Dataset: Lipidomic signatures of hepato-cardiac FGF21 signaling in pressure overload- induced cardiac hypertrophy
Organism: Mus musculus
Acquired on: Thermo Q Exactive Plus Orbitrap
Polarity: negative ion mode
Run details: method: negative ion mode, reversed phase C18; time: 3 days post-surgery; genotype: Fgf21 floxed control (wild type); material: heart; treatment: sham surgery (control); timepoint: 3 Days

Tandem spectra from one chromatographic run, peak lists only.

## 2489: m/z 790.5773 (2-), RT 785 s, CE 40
140.0099 6
196.0376 5
255.2338 11
281.2839 4
283.2379 4
283.2665 29
285.2592 3
327.2338 29
329.2491 61
460.3221 3
478.3327 8
480.3076 4
730.5753 15
790.5673 100

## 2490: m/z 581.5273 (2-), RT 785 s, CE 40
115.0487 60
188.9176 57
207.3783 60
216.0158 65
236.9542 62
249.7649 58
256.7286 61
279.4253 60
297.2932 97
354.0314 56
357.2682 62
535.5212 100
587.5676 66
637.4782 68

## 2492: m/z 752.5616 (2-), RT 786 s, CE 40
115.9194 15
116.9194 8
117.9175 3
140.0105 5
158.9740 5
159.9753 3
267.3954 4
277.2158 3
303.2328 4
305.2484 100
333.2803 4
464.3132 6
713.0200 3
752.5621 74

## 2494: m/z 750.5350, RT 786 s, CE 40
81.0972 3
99.9243 3
115.9193 100
144.8691 2
158.9745 25
273.3276 2
286.8097 2
303.2326 7
304.0614 3
319.2029 3
376.1388 3
399.2224 2
529.3204 3

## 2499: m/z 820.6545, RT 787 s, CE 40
78.9575 100
80.9616 9
168.0419 16
255.2332 28
269.2487 6
283.2646 6
297.2812 12
303.2331 17
311.2948 13
329.2482 28
337.3126 12
758.6346 7
759.6223 7
760.6327 61

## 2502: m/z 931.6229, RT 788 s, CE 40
115.9193 100
116.9268 3
158.9745 29

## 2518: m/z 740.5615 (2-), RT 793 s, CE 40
140.0103 4
196.0376 2
279.2326 100
281.2845 4
460.3195 2
478.3304 9
740.5624 66

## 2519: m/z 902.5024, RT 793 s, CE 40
78.9574 100
99.9243 33
114.9481 9
115.9195 17
141.9587 10
179.8910 31
180.8989 8
196.8943 49
295.2998 17
431.2934 8
558.2654 28
842.4655 13
884.4957 16
902.4996 48

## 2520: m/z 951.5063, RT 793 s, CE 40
78.9575 100
139.9064 7
155.9011 6
180.8970 5
187.8924 8
196.0383 6
492.3412 11
493.3490 14
547.2485 8
549.2657 10
551.2806 11
567.2727 16
595.2700 54
859.4946 25

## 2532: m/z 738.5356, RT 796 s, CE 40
99.9241 3
115.9193 100
116.9271 3
158.9745 22

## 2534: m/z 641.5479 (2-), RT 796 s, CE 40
108.0609 75
130.3321 82
149.9300 84
159.3087 73
209.0680 76
392.8600 91
484.6659 95
675.5414 94
977.5463 95
1041.7040 100

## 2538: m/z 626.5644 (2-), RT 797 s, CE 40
102.5629 10
139.9626 11
149.7776 11
220.6299 10
323.3142 13
580.5589 100
608.1201 13
742.7186 12
777.1094 11
800.3336 12
903.2218 11
982.8674 12

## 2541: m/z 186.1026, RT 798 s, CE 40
61.9867 3
70.0612 2
92.9940 3
99.9239 5
115.9192 22
116.9941 6
125.0955 3
127.8885 2
142.8969 6
145.0759 4
158.8920 5
166.9913 3
170.0713 19
186.1028 100

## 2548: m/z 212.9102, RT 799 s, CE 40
68.9941 3
112.9840 4
116.9943 6
118.9229 100
144.9893 6
152.9944 4
164.9956 4
173.0013 5
192.9901 11
193.0068 3
212.9104 26

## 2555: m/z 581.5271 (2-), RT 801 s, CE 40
118.1492 28
120.8663 23
122.0623 26
141.4368 29
153.2369 33
297.2885 41
381.9035 31
535.5191 100
565.2274 32
722.8940 32

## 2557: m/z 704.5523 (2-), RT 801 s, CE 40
115.9194 12
122.0703 5
209.0456 5
255.2331 83
256.2367 79
257.2393 36
259.6910 4
283.2651 8
284.2679 10
622.1012 4
646.0565 5
704.5531 100
822.8450 5
1088.6375 6

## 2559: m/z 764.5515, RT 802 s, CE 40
99.9241 3
115.9193 100
116.9269 2
158.9743 22
226.9769 2
255.2336 2
494.4912 2

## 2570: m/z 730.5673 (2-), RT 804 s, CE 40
140.0105 5
154.5725 2
196.0369 2
255.2336 6
281.2484 64
282.2515 71
283.2544 28
284.2669 5
309.2802 9
310.2847 7
465.3186 5
466.3214 4
730.5700 100
1208.9137 2

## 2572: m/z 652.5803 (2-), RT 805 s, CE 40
96.6010 29
101.6581 22
105.5005 23
115.9195 24
122.8852 21
181.8212 22
307.0006 22
340.1624 22
606.5765 100
930.7925 30

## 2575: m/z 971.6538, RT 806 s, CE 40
99.9242 2
115.9193 100
116.9272 4
158.9745 28

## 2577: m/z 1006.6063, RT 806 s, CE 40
78.9575 58
90.9224 40
90.9320 100
91.9298 79
93.9457 21
107.9250 32
109.9405 21
146.9219 13
147.9202 15
149.9357 80
192.9283 26
193.9265 53
616.3383 12
900.5857 14

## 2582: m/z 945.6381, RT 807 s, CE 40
99.9244 3
115.9194 100
116.9271 4
158.9744 32

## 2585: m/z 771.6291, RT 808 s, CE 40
78.9575 100
168.0422 21

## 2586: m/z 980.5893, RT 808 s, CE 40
78.9575 67
89.9242 21
90.9224 46
90.9320 100
91.9299 79
93.9455 21
107.9247 36
109.9405 23
146.9224 12
149.9357 89
192.9275 34
193.9261 71
590.3276 16
874.5606 46

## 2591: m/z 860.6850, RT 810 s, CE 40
78.9575 30
168.0419 6
255.2327 8
281.2487 3
283.2643 34
309.2799 100
337.3122 8
508.3412 4
800.6198 70

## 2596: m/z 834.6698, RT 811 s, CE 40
78.9575 92
80.9617 8
152.9946 2
168.0423 17
169.0462 3
170.0471 4
224.0695 2
255.2332 24
283.2642 100
311.2960 17
747.5031 2
772.6497 4
773.6495 6
774.6190 77

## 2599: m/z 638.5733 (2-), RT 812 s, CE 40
116.8458 6
122.3157 6
129.1885 5
151.9953 6
315.4229 6
336.3300 17
350.3451 7
485.2188 7
592.5696 100
766.2026 6

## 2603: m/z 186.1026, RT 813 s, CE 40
92.9944 3
99.9246 3
115.9190 3
116.9943 6
127.8879 3
142.8972 4
145.0759 3
152.0103 2
158.8930 2
166.9916 3
170.0714 15
186.1028 100

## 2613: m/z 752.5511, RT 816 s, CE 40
99.9244 3
115.9194 100
116.9272 3
158.9745 26

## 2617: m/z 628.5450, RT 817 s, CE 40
68.5835 86
72.4830 89
96.1962 100
106.5918 97

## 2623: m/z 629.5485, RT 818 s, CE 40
61.5186 72
67.5862 73
140.4726 86
329.3680 93
352.7443 100
355.9024 86

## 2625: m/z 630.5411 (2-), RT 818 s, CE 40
102.5965 82
130.9942 73
138.9429 78
173.6362 87
389.9840 90
771.6816 100

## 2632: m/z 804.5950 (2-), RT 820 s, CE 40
115.9193 100
116.9266 3
140.0098 6
158.9744 29
168.0421 5
255.2334 6
281.2490 11
285.2586 4
295.2979 3
301.2172 4
329.2486 45
492.3449 10
744.5491 10
804.5942 59

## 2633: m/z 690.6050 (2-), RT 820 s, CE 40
235.2071 7
261.2230 4
347.3326 6
364.3601 5
365.3451 5
390.3759 33
406.3698 3
596.5775 3
612.5797 2
614.5935 3
644.6003 100

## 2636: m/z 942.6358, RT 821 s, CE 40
99.9241 3
115.9193 100
116.9274 3
158.9744 24

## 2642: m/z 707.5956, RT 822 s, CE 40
61.9868 100

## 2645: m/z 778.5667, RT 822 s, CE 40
99.9242 3
115.9193 100
116.9271 3
158.9744 25

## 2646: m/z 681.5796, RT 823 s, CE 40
61.9868 100

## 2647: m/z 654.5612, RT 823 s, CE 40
55.9136 83
56.9472 77
82.1151 76
631.0221 100

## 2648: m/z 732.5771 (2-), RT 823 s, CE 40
112.9841 100
505.8282 2
512.1689 2
530.0093 2
800.5830 2
1051.2343 3

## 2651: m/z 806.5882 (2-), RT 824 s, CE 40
115.9191 31
116.9192 10
158.9745 10
196.0370 5
255.2333 23
283.2626 8
329.2490 8
359.2975 100
446.3071 6
454.9709 5
464.3108 8
746.5864 22
760.6304 8
969.9781 6

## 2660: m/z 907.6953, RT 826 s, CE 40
64.0577 9
115.9192 11
126.0549 20
150.0182 9
166.0503 15
181.7935 10
217.1986 11
219.0902 11
263.0560 13
467.5407 12
604.2374 12
831.6872 14
863.7154 22
907.6942 100

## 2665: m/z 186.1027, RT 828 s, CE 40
92.9941 4
116.9941 5
125.0963 3
132.1504 2
142.8969 5
145.0759 4
158.8926 4
166.9921 4
170.0714 17
186.1028 100

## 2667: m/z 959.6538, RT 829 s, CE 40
99.9241 2
115.9193 100
116.9271 3
158.9745 32

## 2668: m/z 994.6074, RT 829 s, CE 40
78.9575 60
89.9241 19
90.9224 50
90.9320 100
91.9299 93
93.9458 14
107.9249 16
109.9405 17
149.9356 79
192.9282 25
193.9258 52
604.3458 16
888.5854 30
893.4348 9

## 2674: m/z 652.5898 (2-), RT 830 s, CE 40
237.2220 6
263.2370 4
307.3010 8
324.3283 4
325.3119 2
350.3440 25
366.3379 4
550.5395 2
558.5649 3
574.5610 3
576.5698 3
605.7050 3
606.5847 100
738.8315 2

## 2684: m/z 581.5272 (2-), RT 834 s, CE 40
94.8356 33
120.7079 34
221.4398 38
297.2909 45
535.5209 100
696.7419 42

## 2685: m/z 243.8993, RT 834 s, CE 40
61.9868 100
99.9241 2
115.9193 47
158.9744 7
159.8925 4
197.9058 20
215.8456 4
243.8997 23

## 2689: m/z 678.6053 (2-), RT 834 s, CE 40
112.9845 4
115.9195 6
237.2222 5
277.5301 5
327.2867 4
376.3588 11
378.3752 7
390.3763 16
632.6002 100
632.6960 8
856.2675 4
907.2161 4
926.4621 4
1296.8854 5

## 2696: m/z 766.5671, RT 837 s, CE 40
99.9245 2
115.9193 100
116.9270 3
158.9745 26

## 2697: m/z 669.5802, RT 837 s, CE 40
61.9868 100

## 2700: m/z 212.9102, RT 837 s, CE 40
68.9942 6
112.9843 4
116.9944 4
118.9229 100
144.9895 3
152.9947 3
164.9960 3
173.0012 3
192.9901 11
193.0078 3
212.9103 24

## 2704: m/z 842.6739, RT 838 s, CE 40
59.0124 21
71.0123 40
87.0071 9
89.0230 39
101.0231 29
119.0334 10
208.8238 8
378.3755 23
390.9705 9
614.6647 9
634.6174 42
683.2097 10
700.6334 8
796.6704 100

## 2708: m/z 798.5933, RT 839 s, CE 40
78.9578 3
83.9776 3
99.9246 3
115.9194 100
116.9271 6
158.9743 25
330.6832 3
613.5689 4
730.5774 4
778.6824 4

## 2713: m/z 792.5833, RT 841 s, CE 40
99.9242 2
115.9193 100
116.9271 3
158.9744 22

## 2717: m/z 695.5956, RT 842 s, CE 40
61.9868 100
115.9193 8
158.9747 2

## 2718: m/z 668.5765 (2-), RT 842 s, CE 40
109.9880 67
110.6065 74
116.9153 65
135.2829 73
141.9689 75
189.7966 73
264.1431 72
270.3951 73
347.4467 66
367.6104 85
393.2165 72
612.8297 78
1309.7388 100
1313.5513 95

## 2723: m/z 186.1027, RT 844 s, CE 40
61.9866 5
70.0611 2
92.9942 2
99.9241 7
101.8554 3
115.9192 33
116.9942 8
142.8971 5
145.0758 7
156.1482 2
158.8918 6
166.9920 3
170.0715 17
186.1028 100

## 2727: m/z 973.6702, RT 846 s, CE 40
99.9242 3
115.9193 100
116.9271 3
158.9744 33

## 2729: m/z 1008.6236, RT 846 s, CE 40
78.9574 70
89.9241 16
90.9224 42
90.9320 100
91.9299 75
93.9458 18
107.9250 29
109.9406 20
149.9357 79
192.9285 26
193.9262 59
327.2325 14
618.3610 16
902.5960 23

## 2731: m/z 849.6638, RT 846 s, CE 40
78.9575 100
126.9658 3
143.1231 3
168.0422 24
210.2483 3
210.8855 3
437.7545 3
528.0959 3
544.8900 3
799.6717 65

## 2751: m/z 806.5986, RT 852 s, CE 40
99.9244 2
115.9193 100
116.9272 4
158.9744 24

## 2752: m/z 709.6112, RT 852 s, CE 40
61.9868 100

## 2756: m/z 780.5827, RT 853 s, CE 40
99.9245 3
115.9194 100
116.9271 3
158.9745 24

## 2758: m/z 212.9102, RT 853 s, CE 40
68.9941 3
112.9844 4
116.9942 4
118.9229 100
128.9946 3
144.9893 4
152.9949 2
164.9952 4
173.0008 5
192.9895 14
193.0070 3
212.9105 24

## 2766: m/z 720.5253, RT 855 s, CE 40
71.9503 3
99.9246 6
115.9193 100
116.9270 6
464.2828 14
720.5287 10

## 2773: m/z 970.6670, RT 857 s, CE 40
69.9057 2
99.9242 3
115.9193 100
116.9272 4
158.9745 25

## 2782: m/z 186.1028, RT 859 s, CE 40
61.9867 4
70.0593 3
92.9942 2
99.9242 6
115.9194 43
116.9941 6
125.0960 2
127.8879 3
142.8972 5
145.0763 3
158.8919 5
166.9913 4
170.0715 22
186.1028 100

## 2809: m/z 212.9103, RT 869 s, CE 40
68.9942 5
112.9841 4
116.9944 2
118.9229 100
144.9893 2
164.9958 4
192.9895 6
212.9103 21

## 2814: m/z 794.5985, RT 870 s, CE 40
99.9242 3
115.9193 100
116.9273 3
158.9744 27

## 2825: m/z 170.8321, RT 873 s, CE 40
61.9868 8
66.8803 1
92.9942 12
102.9980 3
104.9944 11
120.9894 5
126.8801 2
130.9939 3
142.9917 9
143.9467 2
144.0195 2
151.0004 3
170.8323 100

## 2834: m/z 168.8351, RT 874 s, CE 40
53.9272 2
68.9943 3
71.0484 2
92.9943 5
104.9942 2
115.9193 5
120.9890 6
125.0960 8
128.9944 7
148.9845 4
168.8354 100

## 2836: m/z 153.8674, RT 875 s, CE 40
61.9868 6
118.8980 1
153.8676 100

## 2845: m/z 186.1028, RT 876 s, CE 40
61.9867 7
99.9244 11
100.9444 7
111.8928 3
115.9193 59
116.9946 3
127.8888 3
141.9033 3
142.8974 4
145.0762 5
158.8924 4
166.9921 4
170.0715 19
186.1028 100

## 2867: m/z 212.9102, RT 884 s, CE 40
68.9942 4
112.9842 4
116.9942 3
118.9229 100
144.9896 3
164.9955 4
173.0014 2
192.9900 9
212.9105 22

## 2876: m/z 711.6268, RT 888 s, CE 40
61.9868 100

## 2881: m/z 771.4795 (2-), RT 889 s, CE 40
152.9946 32
279.2326 100
280.2363 9
283.2430 11
327.2332 36
328.2371 3
415.2262 25
463.2271 7
799.4980 2
1215.7245 7
1216.7373 2

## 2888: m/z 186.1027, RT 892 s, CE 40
69.0103 9
74.9870 3
92.9941 4
95.9208 3
99.9243 4
116.9942 7
142.8969 6
145.0756 5
158.8918 5
166.9917 4
170.0720 18
186.1029 100

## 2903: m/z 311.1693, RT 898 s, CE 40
69.0720 2
69.0769 1
183.0113 48
197.0283 3
202.9919 2
209.2600 2
216.0098 3
242.9876 2
277.3448 1
290.9873 3
311.1689 100

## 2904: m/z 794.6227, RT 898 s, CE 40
166.0264 7
173.0594 11
191.0713 12
201.0554 10
204.0422 19
218.0584 16
219.0657 85
233.0830 15
248.1068 8
287.1290 8
484.4058 6
725.4907 6
779.6010 51
794.6246 100

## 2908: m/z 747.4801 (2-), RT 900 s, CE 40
152.9947 18
279.2325 100
280.2360 8
283.2412 4
327.2331 11
415.2265 20
416.2308 2
463.2251 3
1167.7191 3
1215.7242 3

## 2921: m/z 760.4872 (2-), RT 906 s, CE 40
152.9944 29
279.2326 100
280.2360 6
283.2435 8
305.2481 47
306.2533 4
327.2323 18
415.2269 19
416.2309 3
441.2415 6
463.2271 4
628.5251 4
818.1601 3
1193.7406 3

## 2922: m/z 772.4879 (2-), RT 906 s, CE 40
152.9946 49
279.2326 100
280.2365 14
281.2483 68
283.2432 16
327.2330 56
329.2486 12
415.2297 27
417.2417 14
463.2260 14
494.4921 7
645.5992 6
1334.6381 7
1469.8643 7

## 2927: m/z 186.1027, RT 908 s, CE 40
69.0108 7
101.0049 3
116.9941 6
145.0760 5
166.9921 4
170.0715 16
186.1028 100

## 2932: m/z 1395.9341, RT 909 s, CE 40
96.9681 5
152.9948 47
227.2015 28
253.2187 3
279.2325 95
363.1948 5
415.2262 24
433.2368 7
643.4365 36
695.4671 35
699.4617 3
751.4869 4
779.4295 4
1395.9344 100

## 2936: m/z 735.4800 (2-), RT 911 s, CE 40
152.9950 21
153.4021 3
163.3770 4
222.8705 3
226.7672 4
279.2326 100
280.2373 7
303.2322 23
341.6192 4
362.9780 4
415.2264 17
451.6445 4
1164.9729 4
1213.1132 4

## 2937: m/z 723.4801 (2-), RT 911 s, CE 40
152.9947 13
279.2327 100
280.2362 9
415.2265 17
592.3622 2
1167.7322 4

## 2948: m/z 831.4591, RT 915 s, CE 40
78.9574 76
106.8511 9
152.9951 36
279.2327 100
312.2550 8
350.8485 7
415.2275 23
493.8257 8
623.5359 8
695.4712 24
831.4621 82

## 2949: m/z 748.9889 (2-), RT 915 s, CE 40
152.9948 26
279.2328 100
280.2357 17
281.2483 45
282.2531 9
327.2342 12
329.2482 4
402.6715 3
415.2273 21
416.2315 5
417.2426 4
457.3908 3
463.2274 4
1384.9224 4

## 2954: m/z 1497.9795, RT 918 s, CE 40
152.9947 46
279.2326 84
281.2484 22
415.2265 28
417.2423 5
433.2363 8
463.2255 4
695.4673 7
697.4832 36
743.4681 34
745.4830 6
833.4764 4
879.4601 4
1497.9823 100

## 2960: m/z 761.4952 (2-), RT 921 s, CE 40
152.9947 31
271.2467 4
279.2323 100
280.2367 10
283.2435 11
305.2487 6
307.2638 59
308.2668 7
327.2342 20
415.2263 36
419.3521 4
463.2241 6
606.3826 5
927.5757 4
